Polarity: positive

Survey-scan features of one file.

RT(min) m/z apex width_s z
2.99 118.964 1.1e1 6 -
2.99 171.145 6.1e0 9 -
3.01 116.967 1.9e1 15 -
3.01 155.002 1.4e1 17 -
3.03 149.933 1.3e1 14 -
3.03 388.839 8.2e0 10 -
3.04 313.895 1.0e1 15 -
3.04 101.095 8.8e0 7 -
3.06 135.970 2.0e1 14 -
3.06 103.959 9.9e0 6 -
3.06 169.972 6.1e0 9 -
3.08 383.838 1.7e1 5 -
3.08 628.302 1.6e1 5 -
3.08 243.887 1.2e1 8 -
3.08 153.128 7.1e0 10 -
3.08 287.845 6.1e0 10 -
3.11 157.997 1.6e1 11 -
3.11 124.957 1.4e1 6 -
3.11 118.959 1.1e1 8 -
3.11 165.984 7.1e0 6 -
3.13 383.826 1.9e1 7 -
3.13 126.970 1.4e1 6 -
3.15 159.963 1.4e1 21 -
3.15 223.985 1.3e1 5 -
3.16 119.959 1.9e1 13 -
3.16 109.966 1.3e1 9 -
3.18 100.957 2.0e1 7 -
3.18 185.980 2.0e1 6 -
3.18 142.958 1.2e1 10 -
3.18 189.926 1.0e1 9 -
3.20 178.993 2.0e1 14 -
3.23 102.505 1.0e1 13 -
3.25 449.777 7.1e0 8 -
3.27 165.982 7.1e0 9 -
3.27 268.892 5.1e0 8 -
3.28 386.840 1.7e1 15 -
3.28 144.962 1.0e1 11 -
3.30 130.965 2.9e1 6 -
3.30 142.990 2.6e1 20 -
3.30 383.837 1.4e1 13 -
3.30 272.870 8.1e0 10 -
3.32 185.982 1.9e1 9 -
3.32 446.765 5.1e0 9 -
3.35 187.920 1.3e1 16 -
3.35 301.851 1.2e1 10 -
3.35 378.837 1.1e1 8 -
3.37 102.508 1.0e1 10 -
3.38 267.897 1.6e1 9 -
3.38 381.840 1.4e1 8 -
3.38 223.991 1.2e1 16 -
3.38 118.962 9.7e0 6 -
3.40 130.967 2.4e1 12 -
3.40 109.966 1.3e1 8 -
3.40 149.936 1.1e1 8 -
3.40 155.968 9.1e0 11 -
3.42 302.853 1.5e1 7 -
3.44 113.937 8.3e0 16 -
3.44 128.029 7.6e0 12 -
3.52 182.960 3.1e1 21 -
3.52 126.965 1.5e1 14 -
3.52 343.813 6.1e0 7 -
3.52 409.742 5.1e0 7 -
3.55 144.965 1.6e1 9 -
3.55 149.939 1.3e1 10 -
3.57 130.966 3.5e1 58 -
3.57 313.900 1.2e1 13 -
3.59 287.139 3.1e1 7 -
3.59 304.847 1.4e1 8 -
3.59 386.844 1.2e1 13 -
3.61 128.951 3.0e1 21 -
3.61 112.955 1.9e1 8 -
3.62 158.003 1.3e1 24 -
3.64 153.959 1.2e1 28 -
3.64 110.954 6.6e0 9 -
3.64 102.967 6.1e0 8 -
3.66 384.833 2.2e1 8 -
3.66 236.940 1.4e1 4 -
3.66 295.879 8.1e0 6 -
3.67 114.960 3.0e1 10 -
3.67 157.997 1.6e1 6 -
3.67 383.842 1.5e1 19 -
3.67 165.984 7.1e0 12 -
3.69 381.835 1.1e1 9 -
3.71 297.078 2.3e1 13 -
3.71 119.957 1.4e1 11 -
3.71 108.513 1.4e1 18 -
3.71 102.506 1.3e1 18 -
3.71 630.116 1.3e1 6 -
3.71 188.978 1.2e1 13 -
3.71 181.921 9.2e0 6 -
3.71 259.851 9.1e0 7 -
3.72 142.991 3.0e1 12 -
3.72 223.062 1.5e1 18 -
3.72 282.052 9.1e0 9 -
3.74 298.844 1.1e1 5 -
3.76 385.838 1.1e1 13 -
3.78 382.844 2.0e1 8 -
3.78 135.972 1.7e1 9 -
3.78 298.082 1.0e1 7 -
3.79 110.977 1.2e1 11 -
3.81 637.301 1.8e1 7 -
3.81 281.051 1.5e1 6 -
3.81 384.846 1.2e1 8 -
3.83 297.081 3.0e1 17 -
3.83 142.988 2.7e1 9 -
3.83 147.948 2.3e1 23 -
3.83 103.962 1.4e1 8 -
3.84 135.969 2.3e1 50 -
3.84 177.050 1.7e1 6 -
3.84 124.958 1.6e1 38 -
3.84 118.958 1.3e1 6 -
3.86 102.956 1.1e1 11 -
3.88 124.954 1.6e1 8 -
3.88 116.969 1.5e1 15 -
3.89 114.969 2.1e1 8 -
3.89 185.922 1.4e1 14 -
3.93 178.989 2.5e1 33 -
3.93 380.841 1.6e1 8 -
3.95 185.987 2.2e1 11 -
3.95 128.952 2.1e1 5 -
3.95 313.900 1.3e1 10 -
3.95 382.838 1.1e1 6 -
3.95 110.972 1.0e1 8 -
3.98 236.937 1.3e1 11 -
3.98 386.828 1.1e1 7 -
3.98 127.037 1.1e1 10 -
3.98 189.926 1.1e1 8 -
4.00 265.897 6.1e0 5 -
4.01 182.960 2.8e1 11 -
4.01 100.955 2.0e1 11 -
4.01 223.059 1.8e1 7 -
4.01 116.964 1.8e1 9 -
4.01 281.049 1.8e1 6 -
4.01 109.512 7.1e0 9 -
4.03 209.144 3.0e1 6 -
4.03 181.922 1.7e1 16 -
4.03 146.057 1.5e1 5 -
4.03 384.836 1.3e1 9 -
4.05 238.990 1.8e1 9 -
4.05 385.829 1.2e1 7 -
4.05 140.070 9.1e0 7 -
4.05 183.965 8.1e0 12 -
4.06 125.964 3.5e1 6 -
4.06 185.926 1.2e1 4 -
4.08 391.272 8.9e0 9 -
4.08 100.471 8.3e0 8 -
4.12 142.987 2.5e1 12 -
4.12 112.958 1.8e1 29 -
4.12 184.922 1.6e1 21 -
4.13 142.991 2.9e1 27 -
4.13 159.970 1.2e1 10 -
4.13 259.847 9.1e0 7 -
4.13 195.912 6.1e0 4 -
4.15 153.125 1.2e1 10 -
4.15 377.835 1.2e1 10 -
4.15 155.005 1.1e1 18 -
4.17 173.130 2.7e1 7 -
4.17 114.970 2.4e1 9 -
4.17 118.958 1.8e1 6 -
4.17 211.428 1.0e1 10 -
4.18 383.085 3.6e1 5 -
4.18 178.981 2.3e1 6 -
4.20 128.029 1.4e1 5 -
4.22 125.965 3.4e1 8 -
4.22 108.964 1.8e1 9 -
4.22 384.832 1.4e1 8 -
4.22 126.971 1.4e1 10 -
4.27 322.983 2.8e1 7 -
4.27 153.956 1.7e1 13 -
4.29 128.949 2.4e1 21 -
4.30 190.026 2.9e1 6 -
4.30 109.027 2.5e1 6 -
4.30 159.964 1.7e1 7 -
4.30 387.194 1.5e1 6 -
4.30 380.838 1.3e1 11 -
4.32 102.007 1.1e1 12 -
4.34 112.013 1.7e1 7 -
4.34 243.881 9.1e0 5 -
4.35 487.162 1.6e1 10 -
4.35 124.955 1.5e1 12 -
4.37 297.074 2.9e1 8 -
4.39 102.506 1.7e1 8 -
4.39 161.970 1.4e1 9 -
4.39 263.052 1.2e1 5 -
4.40 185.982 2.2e1 46 -
4.40 126.968 1.6e1 22 -
4.40 153.128 1.3e1 6 -
4.40 158.002 1.2e1 8 -
4.40 179.991 7.1e0 11 -
4.42 114.962 2.4e1 12 -
4.42 300.861 1.4e1 20 -
4.42 313.901 1.1e1 10 -
4.44 100.958 2.5e1 20 -
4.44 184.929 1.1e1 8 -
4.44 183.925 1.0e1 13 -
4.44 103.960 1.0e1 10 -
4.46 118.961 1.4e1 34 -
4.46 302.851 1.3e1 7 -
4.49 182.960 2.4e1 17 -
4.49 144.963 1.8e1 9 -
